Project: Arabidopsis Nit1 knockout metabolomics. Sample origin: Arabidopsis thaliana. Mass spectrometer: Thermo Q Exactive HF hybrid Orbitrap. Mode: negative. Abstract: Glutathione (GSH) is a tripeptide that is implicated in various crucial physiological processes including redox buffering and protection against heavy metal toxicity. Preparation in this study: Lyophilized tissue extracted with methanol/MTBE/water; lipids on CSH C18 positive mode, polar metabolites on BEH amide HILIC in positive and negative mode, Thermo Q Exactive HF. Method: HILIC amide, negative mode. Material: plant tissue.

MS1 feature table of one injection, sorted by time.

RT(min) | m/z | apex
6.58 | 96.968 | 4.0e5
6.58 | 371.099 | 3.1e5
6.58 | 116.927 | 2.8e5
6.59 | 71.013 | 1.2e6
6.59 | 247.073 | 1.0e6
6.59 | 123.026 | 9.8e5
6.59 | 369.083 | 8.0e5
6.59 | 161.842 | 6.2e5
6.59 | 226.936 | 5.7e5
6.59 | 123.029 | 5.0e5
6.59 | 496.097 | 4.4e5
6.59 | 235.028 | 3.7e5
6.59 | 166.835 | 3.3e5
6.59 | 548.178 | 3.3e5
6.59 | 256.047 | 3.1e5
6.60 | 349.187 | 1.7e6
6.60 | 228.037 | 1.6e6
6.60 | 395.192 | 1.5e6
6.60 | 645.124 | 1.4e6
6.60 | 223.097 | 1.0e6
6.60 | 273.075 | 9.3e5
6.60 | 317.101 | 7.4e5
6.60 | 209.082 | 7.2e5
6.60 | 179.107 | 6.5e5
6.60 | 429.154 | 5.1e5
6.60 | 83.013 | 4.6e5
6.60 | 441.093 | 4.1e5
6.60 | 250.094 | 4.0e5
6.60 | 393.177 | 3.6e5
6.60 | 214.072 | 3.2e5
6.60 | 345.096 | 3.0e5
6.60 | 275.072 | 2.8e5
6.60 | 562.134 | 2.8e5
6.60 | 252.074 | 2.6e5
6.61 | 92.927 | 1.6e6
6.61 | 526.157 | 3.0e5
6.61 | 80.974 | 8.8e5
6.62 | 220.028 | 1.1e6
6.62 | 70.945 | 7.1e5
6.62 | 373.081 | 5.5e5
6.62 | 139.998 | 5.5e5
6.62 | 108.901 | 5.1e5
6.62 | 82.971 | 3.5e5
6.62 | 132.922 | 3.0e5
6.62 | 385.114 | 2.7e5
6.63 | 367.094 | 1.3e6
6.63 | 103.002 | 3.6e5
6.63 | 375.070 | 2.9e5
6.64 | 96.968 | 1.9e6
6.64 | 475.065 | 1.5e6
6.64 | 136.891 | 1.5e6
6.64 | 117.018 | 1.2e6
6.64 | 219.014 | 1.1e6
6.64 | 514.131 | 9.0e5
6.64 | 478.155 | 8.2e5
6.64 | 87.007 | 7.2e5
6.64 | 183.015 | 6.0e5
6.64 | 72.942 | 5.9e5
6.64 | 176.011 | 5.7e5
6.64 | 389.124 | 5.4e5
6.64 | 174.946 | 5.2e5
6.64 | 236.929 | 4.6e5
6.64 | 82.953 | 4.1e5
6.64 | 331.117 | 3.0e5
6.64 | 217.029 | 2.9e5
6.64 | 233.045 | 2.9e5
6.64 | 130.888 | 2.7e5
6.64 | 185.022 | 2.6e5
6.64 | 208.934 | 3.0e6
6.64 | 112.987 | 2.8e6
6.64 | 94.924 | 2.4e6
6.64 | 427.161 | 1.5e6
6.64 | 158.045 | 1.5e6
6.64 | 226.012 | 9.9e5
6.64 | 147.029 | 9.7e5
6.64 | 233.096 | 9.4e5
6.64 | 100.932 | 8.2e5
6.64 | 325.093 | 7.9e5
6.64 | 731.198 | 6.5e5
6.64 | 185.031 | 6.1e5
6.64 | 135.894 | 5.6e5
6.64 | 133.013 | 5.6e5
6.64 | 353.172 | 4.3e5
6.64 | 551.178 | 4.2e5
6.64 | 179.038 | 4.2e5
6.64 | 385.041 | 4.1e5
6.64 | 132.945 | 4.0e5
6.64 | 395.099 | 3.9e5
6.64 | 194.905 | 3.8e5
6.64 | 228.009 | 3.6e5
6.64 | 149.023 | 3.6e5
6.64 | 439.089 | 3.3e5
6.64 | 249.055 | 3.2e5
6.64 | 198.023 | 3.2e5
6.64 | 611.153 | 2.7e5
6.65 | 92.927 | 3.6e6
6.65 | 175.024 | 2.2e6
6.65 | 85.028 | 1.8e6
6.65 | 145.013 | 1.5e6
6.65 | 210.931 | 1.5e6
6.65 | 96.968 | 1.4e6
6.65 | 108.901 | 1.2e6
6.65 | 182.031 | 1.2e6
6.65 | 158.846 | 1.1e6
6.65 | 395.192 | 1.0e6
6.65 | 204.030 | 9.3e5
6.65 | 471.151 | 8.9e5
6.65 | 110.898 | 8.8e5
6.65 | 190.035 | 8.8e5
6.65 | 101.023 | 8.5e5
6.65 | 215.033 | 8.4e5
6.65 | 83.013 | 7.9e5
6.65 | 109.028 | 7.8e5
6.65 | 176.074 | 7.6e5
6.65 | 115.002 | 6.9e5
6.65 | 535.147 | 6.5e5
6.65 | 132.044 | 6.5e5
6.65 | 405.078 | 5.9e5
6.65 | 245.007 | 5.8e5
6.65 | 252.008 | 5.7e5
6.65 | 120.995 | 5.5e5
6.65 | 96.921 | 5.5e5
6.65 | 156.846 | 5.1e5
6.65 | 355.104 | 5.1e5
6.65 | 120.011 | 4.9e5
6.65 | 319.031 | 4.8e5
6.65 | 188.092 | 4.8e5
6.65 | 321.156 | 4.7e5
6.65 | 154.849 | 4.6e5
6.65 | 646.128 | 4.5e5
6.65 | 165.040 | 4.3e5
6.65 | 170.833 | 4.3e5
6.65 | 335.135 | 4.2e5
6.65 | 216.993 | 4.2e5
6.65 | 338.089 | 4.0e5
6.65 | 647.122 | 3.9e5
6.65 | 317.124 | 3.7e5
6.65 | 154.998 | 3.7e5
6.65 | 200.056 | 3.6e5
6.65 | 181.017 | 3.6e5
6.65 | 212.927 | 3.5e5
6.65 | 329.015 | 3.3e5
6.65 | 189.076 | 3.0e5
6.65 | 288.908 | 3.0e5
6.65 | 228.929 | 2.9e5
6.65 | 247.004 | 2.8e5
6.65 | 354.156 | 2.8e5
6.65 | 84.768 | 2.7e5
6.65 | 399.093 | 2.7e5
6.65 | 393.177 | 2.7e5
6.65 | 231.098 | 2.6e5
6.66 | 71.013 | 2.4e6
6.66 | 149.045 | 2.0e6
6.66 | 259.083 | 1.9e6
6.66 | 775.188 | 1.1e6
6.66 | 214.996 | 9.5e5
6.66 | 172.007 | 9.0e5
6.66 | 155.865 | 8.7e5
6.66 | 317.101 | 8.4e5
6.66 | 239.067 | 8.4e5
6.66 | 341.088 | 6.6e5
6.66 | 183.029 | 6.4e5
6.66 | 493.118 | 5.8e5
6.66 | 289.129 | 5.6e5
6.66 | 277.123 | 5.4e5
6.66 | 166.832 | 4.8e5
6.66 | 233.030 | 4.7e5
6.66 | 135.029 | 4.6e5
6.66 | 369.096 | 4.1e5
6.66 | 231.064 | 2.8e5
6.66 | 125.023 | 2.8e5
6.66 | 73.028 | 2.8e5
6.66 | 228.980 | 2.7e5
6.66 | 303.036 | 2.7e5
6.66 | 307.140 | 2.7e5
6.66 | 345.083 | 3.6e6
6.66 | 255.822 | 2.6e6
6.66 | 257.819 | 2.5e6
6.66 | 100.003 | 2.4e6
6.66 | 408.079 | 1.6e6
6.66 | 72.992 | 1.3e6
6.66 | 153.868 | 1.3e6
6.66 | 259.816 | 8.2e5
6.66 | 193.815 | 6.3e5
6.66 | 134.864 | 4.8e5
6.66 | 413.058 | 4.8e5
6.66 | 241.047 | 4.0e5
6.66 | 221.903 | 3.2e5
6.66 | 312.073 | 3.2e5
6.66 | 685.164 | 2.9e5
6.66 | 98.024 | 2.6e5
6.66 | 548.178 | 2.6e5
6.67 | 321.039 | 2.1e6
6.67 | 691.174 | 9.1e5
6.67 | 124.039 | 9.0e5
6.67 | 537.110 | 6.7e5
6.67 | 540.140 | 6.7e5
6.67 | 231.931 | 6.3e5
6.67 | 186.040 | 4.1e5
6.67 | 507.100 | 4.1e5
